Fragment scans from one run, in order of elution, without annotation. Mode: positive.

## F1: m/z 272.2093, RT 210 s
(145.0605 18)
(146.0594 33)
(158.0599 31)
(159.0686 67)
(160.0733 12)
(170.0858 14)
(172.0723 32)
(173.0814 16)
(174.0555 20)
(177.1129 25)
(184.0730 80)
(185.0810 100)
(187.0983 13)
(198.0911 17)
(199.0894 20)
(201.1091 15)
(270.1830 88)

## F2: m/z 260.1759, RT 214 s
(116.0520 5)
(130.0670 10)
(133.0581 8)
(146.0602 43)
(147.0670 12)
(158.0589 11)
(159.0670 100)
(160.0722 11)
(162.0536 38)
(172.0757 24)
(175.0629 98)
(176.0699 27)
(183.0783 8)
(184.0826 8)
(186.0877 34)
(187.0941 7)
(188.0697 17)
(189.0772 7)
(198.0835 15)
(202.0880 7)
(214.1266 7)
(258.1502 24)

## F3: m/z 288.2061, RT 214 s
(120.0427 14)
(133.0522 14)
(145.0527 14)
(146.0543 43)
(159.0672 55)
(160.0661 20)
(170.0589 17)
(172.0768 15)
(174.0553 43)
(175.0625 70)
(176.0709 33)
(184.0696 45)
(185.0800 24)
(187.0980 15)
(189.0736 15)
(198.0934 60)
(199.0892 31)
(202.0841 18)
(207.1189 16)
(270.1833 55)
(271.1861 21)
(286.1797 100)

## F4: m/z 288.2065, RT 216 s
(130.0655 18)
(132.0471 18)
(158.0649 31)
(159.0597 39)
(160.0709 36)
(162.0515 32)
(163.0592 21)
(168.0784 19)
(175.0692 72)
(176.0735 36)
(184.0838 23)
(185.0852 31)
(186.0571 46)
(187.0635 27)
(188.0761 27)
(197.0711 24)
(198.0870 66)
(212.1064 20)
(240.1401 21)
(268.1690 23)
(270.1872 47)
(286.1823 100)

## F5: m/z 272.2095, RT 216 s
(119.0324 13)
(144.0414 20)
(145.0492 10)
(147.0634 11)
(159.0679 52)
(160.0730 17)
(162.0569 13)
(163.0429 12)
(165.0594 9)
(172.0723 25)
(173.0815 8)
(175.0577 17)
(184.0742 100)
(185.0833 97)
(186.0945 15)
(190.0217 9)
(198.0950 15)
(199.0940 8)
(214.1123 11)
(215.0647 9)
(228.1384 10)
(270.1866 60)

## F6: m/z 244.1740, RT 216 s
(107.0487 7)
(146.0576 16)
(147.0727 10)
(159.0725 35)
(160.0721 15)
(162.0539 12)
(172.0769 33)
(173.0710 8)
(174.0598 7)
(175.0601 19)
(181.0966 9)
(183.0662 7)
(184.0766 17)
(185.0869 13)
(186.0597 12)
(188.0674 8)
(189.0652 11)
(198.0925 7)
(199.1075 7)
(226.1211 7)
(242.1523 11)
(244.1710 100)

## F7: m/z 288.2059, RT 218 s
(116.0470 14)
(130.0694 11)
(146.0573 25)
(158.0635 33)
(159.0674 84)
(162.0511 22)
(172.0752 64)
(175.0614 54)
(176.0664 21)
(183.0688 20)
(184.0750 62)
(185.0860 19)
(186.0795 34)
(188.0670 49)
(189.0765 20)
(198.0885 53)
(226.1206 22)
(227.1281 16)
(228.1860 13)
(270.1837 63)
(271.1963 13)
(286.1807 100)

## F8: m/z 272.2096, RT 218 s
(95.0469 10)
(130.0694 13)
(159.0682 100)
(160.0699 26)
(161.0789 14)
(162.0511 11)
(168.0777 16)
(172.0770 44)
(173.0793 16)
(175.0639 35)
(178.0470 10)
(184.0747 89)
(185.0826 81)
(186.0817 26)
(199.0801 11)
(200.1023 9)
(201.1178 9)
(210.0923 11)
(213.0964 11)
(230.7834 12)
(242.1525 9)
(270.1849 72)

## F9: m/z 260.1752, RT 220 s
(104.0494 6)
(116.0484 4)
(130.0640 11)
(146.0583 9)
(147.0673 18)
(158.0630 9)
(159.0676 65)
(160.0700 22)
(162.0543 32)
(172.0758 42)
(175.0625 100)
(176.0671 13)
(184.0792 8)
(185.0840 5)
(186.0910 26)
(188.0693 14)
(189.0718 9)
(198.0902 19)
(199.0957 5)
(200.1039 4)
(242.1547 4)
(258.1589 5)

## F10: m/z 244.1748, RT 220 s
(120.0845 11)
(130.0694 7)
(133.0448 9)
(144.0410 8)
(154.0704 12)
(158.0568 23)
(159.0681 100)
(160.0717 22)
(161.8078 7)
(172.0729 21)
(173.0811 12)
(174.0468 16)
(175.0635 27)
(184.0739 17)
(185.0789 7)
(197.0951 10)
(198.0920 12)
(213.0777 11)
(226.2644 9)
(242.1527 28)

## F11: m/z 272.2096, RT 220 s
(120.0496 9)
(130.0694 7)
(155.0688 11)
(158.0547 13)
(159.0673 51)
(160.0701 16)
(172.0760 41)
(173.0854 26)
(175.0628 10)
(177.0532 12)
(183.0658 9)
(184.0767 100)
(185.0811 62)
(186.0850 21)
(187.0892 12)
(188.0707 8)
(198.0882 16)
(199.0980 7)
(200.0165 7)
(212.0926 11)
(270.1858 88)

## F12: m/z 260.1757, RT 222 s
(130.0664 6)
(144.0438 5)
(146.0623 15)
(147.0641 10)
(158.0619 21)
(159.0673 100)
(160.0710 14)
(162.0557 28)
(163.0605 5)
(172.0753 35)
(173.0876 5)
(175.0631 93)
(176.0674 20)
(183.0684 8)
(184.0740 6)
(186.0907 53)
(187.0900 11)
(188.0706 18)
(198.0906 6)
(200.1040 7)
(214.1143 5)
(258.1482 5)

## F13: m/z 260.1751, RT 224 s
(130.0642 5)
(133.0514 4)
(144.0429 4)
(146.0623 10)
(147.0684 18)
(158.0604 24)
(159.0680 100)
(160.0739 13)
(162.0562 18)
(163.0570 4)
(172.0746 33)
(175.0621 61)
(176.0668 8)
(184.0725 7)
(185.0776 4)
(186.0898 38)
(187.0915 10)
(188.0724 13)
(198.0909 10)
(200.1012 5)
(214.1226 8)
(258.1529 5)

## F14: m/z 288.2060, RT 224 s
(130.0641 15)
(147.0668 12)
(158.0628 34)
(159.0699 84)
(160.0783 26)
(162.0602 13)
(175.0627 49)
(184.0747 56)
(185.0778 13)
(186.0725 13)
(188.0716 13)
(196.0793 11)
(198.0903 49)
(199.0937 11)
(200.0869 14)
(223.1598 11)
(240.1405 25)
(268.1728 12)
(270.1819 31)
(271.1949 21)
(272.1713 11)
(286.1804 100)

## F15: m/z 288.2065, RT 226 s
(115.0400 8)
(130.0623 10)
(156.0787 8)
(158.0633 21)
(159.0677 50)
(160.0751 11)
(162.0548 21)
(170.0840 8)
(172.0770 22)
(175.0698 19)
(183.0712 14)
(184.0759 16)
(185.0822 25)
(186.0657 13)
(196.0864 10)
(198.0931 42)
(199.1009 13)
(247.1406 11)
(270.1825 60)
(271.1924 12)
(272.1603 8)
(286.1826 100)

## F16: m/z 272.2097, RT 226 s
(146.0602 6)
(158.0598 9)
(159.0669 100)
(160.0695 30)
(162.0594 8)
(168.0865 5)
(172.0759 58)
(175.0607 7)
(182.0928 6)
(183.0660 5)
(184.0747 78)
(185.0818 54)
(186.0855 31)
(188.0672 17)
(198.0923 15)
(199.1017 5)
(201.0728 5)
(212.1115 6)
(221.0884 6)
(228.1863 6)
(229.1694 10)
(270.1867 76)

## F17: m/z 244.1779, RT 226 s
(118.0607 11)
(130.0695 7)
(138.9014 9)
(147.0633 11)
(158.0518 8)
(159.0647 100)
(160.0695 6)
(168.0809 17)
(172.0754 29)
(173.0759 12)
(175.0723 10)
(184.0714 22)
(185.0784 10)
(186.0816 17)
(188.0759 6)
(189.0737 11)
(198.0923 7)
(212.0650 8)
(242.1559 14)

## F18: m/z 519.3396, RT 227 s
(162.0547 16)
(185.1329 5)
(186.0882 7)
(199.0264 5)
(225.1443 6)
(235.1226 8)
(242.1528 6)
(245.0976 6)
(255.0865 5)
(258.1580 20)
(259.1375 8)
(260.1658 100)
(261.1656 15)
(272.1919 7)
(281.1611 6)
(289.1908 5)
(296.1806 5)
(450.0768 5)

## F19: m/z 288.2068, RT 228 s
(144.0403 11)
(146.0600 11)
(147.0709 15)
(158.0579 20)
(159.0668 100)
(160.0711 30)
(162.0542 22)
(172.0746 29)
(173.0820 16)
(174.0605 11)
(175.0611 21)
(176.0696 26)
(183.0682 15)
(184.0750 19)
(185.0788 17)
(186.0657 12)
(188.0695 22)
(198.0921 41)
(199.0951 20)
(270.1844 84)
(271.1925 32)
(286.1794 64)

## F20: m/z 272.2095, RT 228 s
(94.0615 7)
(109.1026 7)
(146.0637 6)
(147.0632 6)
(156.0709 5)
(158.0619 10)
(159.0683 71)
(167.0715 7)
(169.0816 8)
(172.0732 45)
(173.0855 17)
(174.0805 5)
(175.0643 9)
(178.0520 6)
(184.0746 73)
(185.0820 65)
(186.0805 10)
(188.0659 10)
(198.0965 16)
(212.1020 7)
(246.7767 5)
(270.1853 100)

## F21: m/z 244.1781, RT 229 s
(91.0508 11)
(97.9899 10)
(104.0494 10)
(133.0595 8)
(146.0573 14)
(158.0597 7)
(159.0664 100)
(160.0855 12)
(161.0466 8)
(172.0769 39)
(173.0728 15)
(174.0552 12)
(175.0634 19)
(184.0741 48)
(198.0852 12)
(202.0862 11)
(242.1497 13)

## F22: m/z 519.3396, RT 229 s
(159.0695 4)
(162.0512 5)
(163.0564 2)
(172.0745 8)
(173.0895 3)
(242.1526 3)
(250.1828 3)
(258.1514 20)
(260.0573 2)
(260.1645 100)
(261.1671 18)
(262.1711 6)
(309.1089 3)
(348.1472 5)

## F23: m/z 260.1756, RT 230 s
(130.0661 7)
(144.0429 6)
(146.0586 10)
(147.0676 13)
(158.0596 10)
(159.0683 100)
(160.0726 12)
(162.0544 32)
(172.0757 37)
(173.0806 5)
(175.0632 52)
(176.0680 16)
(184.0751 12)
(185.0813 5)
(186.0911 42)
(187.0967 7)
(188.0726 13)
(189.0749 7)
(198.0902 11)
(200.1083 6)
(214.1216 4)
(258.1505 5)

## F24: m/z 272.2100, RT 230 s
(130.0622 10)
(132.0836 8)
(146.0601 8)
(157.9877 4)
(158.0636 5)
(159.0687 66)
(159.9647 4)
(160.0699 15)
(168.0865 5)
(172.0765 48)
(173.0856 5)
(175.0618 9)
(184.0757 65)
(185.0849 38)
(186.0908 11)
(188.1021 4)
(198.0895 4)
(199.0893 5)
(228.1670 5)
(243.1754 5)
(259.8422 6)
(270.1853 100)

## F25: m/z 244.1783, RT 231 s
(133.0670 12)
(147.0633 8)
(154.0795 12)
(159.0668 100)
(160.0752 52)
(168.0782 8)
(172.0741 59)
(174.0935 11)
(175.0612 75)
(176.0625 10)
(184.0830 17)
(185.0838 19)
(186.0579 9)
(199.0983 8)
(200.0708 12)
(242.1566 21)

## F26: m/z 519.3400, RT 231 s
(127.1134 5)
(144.0412 7)
(159.0671 5)
(163.0671 5)
(184.0720 6)
(198.0922 4)
(202.0863 3)
(258.1511 27)
(259.0551 4)
(259.1511 11)
(260.1657 100)
(261.1669 32)
(262.1666 4)
(272.2129 4)
(288.2052 4)

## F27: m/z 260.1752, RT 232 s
(130.0646 5)
(144.0445 5)
(146.0589 14)
(147.0668 21)
(156.0792 5)
(158.0603 25)
(159.0681 100)
(160.0718 10)
(162.0540 23)
(172.0741 27)
(173.0809 7)
(175.0618 84)
(176.0668 16)
(183.0684 5)
(184.0751 16)
(185.0813 6)
(186.0895 46)
(187.0961 5)
(188.0715 16)
(189.0775 6)
(198.0915 15)
(258.1507 16)

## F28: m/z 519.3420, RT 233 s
(89.0067 4)
(158.0596 5)
(162.0593 5)
(198.0889 7)
(209.1300 5)
(210.0924 4)
(245.1673 4)
(257.0956 9)
(258.1523 31)
(259.1643 3)
(260.1638 100)
(261.0043 3)
(261.0867 4)
(261.1717 31)
(296.1913 4)
(298.1361 3)
(314.1046 4)
(348.1829 4)
(378.1057 3)

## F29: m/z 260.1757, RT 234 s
(130.0650 4)
(144.0451 5)
(146.0587 16)
(147.0660 19)
(158.0600 15)
(159.0689 81)
(160.0735 11)
(162.0557 22)
(172.0768 23)
(173.0811 4)
(175.0632 100)
(176.0681 12)
(183.0669 5)
(184.0758 11)
(185.0821 4)
(186.0901 25)
(188.0722 18)
(189.0784 8)
(198.0903 15)
(200.1097 3)
(214.1225 5)
(258.1527 10)

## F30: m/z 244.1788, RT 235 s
(121.0434 3)
(130.0643 13)
(131.0745 3)
(134.8596 3)
(158.0596 7)
(159.0680 100)
(160.0717 14)
(162.0512 3)
(166.0596 3)
(167.0797 3)
(172.0754 67)
(173.0828 11)
(174.0795 3)
(175.0594 7)
(184.0748 35)
(185.0791 20)
(186.0652 10)
(199.0891 4)
(200.1088 4)
(202.0862 3)
(213.0592 3)
(242.1503 15)

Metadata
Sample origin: Pseudomonas aeruginosa
MS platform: microTOF LC
Extract: ethyl acetate/methanol
Genotype: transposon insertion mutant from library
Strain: PA14
Data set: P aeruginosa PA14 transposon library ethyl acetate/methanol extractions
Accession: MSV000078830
